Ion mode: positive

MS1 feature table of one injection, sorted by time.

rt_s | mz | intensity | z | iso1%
228 | 681.078 | 3.5e1 | - | -
228 | 680.063 | 3.4e1 | - | -
228 | 608.612 | 3.0e1 | - | -
228 | 925.125 | 1.9e1 | - | -
228 | 339.049 | 1.4e1 | - | -
229 | 130.007 | 9.1e0 | - | -
230 | 727.218 | 3.8e1 | - | -
230 | 102.018 | 1.2e1 | - | -
231 | 634.556 | 1.5e1 | - | -
231 | 318.036 | 1.4e1 | - | -
231 | 139.029 | 9.1e0 | - | -
231 | 603.140 | 5.0e1 | 1 | 31
231 | 635.080 | 4.4e1 | - | -
231 | 338.549 | 3.2e1 | - | -
231 | 583.786 | 2.4e1 | - | -
231 | 1742.481 | 1.8e1 | - | -
231 | 407.177 | 1.6e1 | - | -
231 | 246.191 | 1.0e1 | - | -
231 | 598.144 | 9.1e0 | - | -
232 | 607.611 | 2.7e1 | - | -
232 | 608.601 | 2.4e1 | 1 | 47
232 | 1217.219 | 1.1e1 | - | -
233 | 1199.213 | 2.7e1 | - | -
233 | 591.603 | 2.2e1 | - | -
234 | 723.091 | 3.2e1 | - | -
234 | 112.019 | 9.1e0 | - | -
235 | 667.100 | 4.5e1 | - | -
235 | 209.157 | 3.8e1 | - | -
235 | 627.156 | 3.3e1 | 1 | 33
235 | 710.092 | 9.1e0 | - | -
236 | 447.101 | 2.2e1 | - | -
237 | 640.274 | 2.4e1 | - | -
237 | 114.970 | 1.3e1 | - | -
238 | 757.225 | 3.9e1 | - | -
238 | 141.963 | 3.4e1 | - | -
238 | 422.159 | 3.8e1 | - | -
239 | 291.180 | 2.1e1 | - | -
239 | 145.933 | 1.4e1 | - | -
239 | 102.015 | 1.3e1 | - | -
239 | 112.015 | 1.3e1 | - | -
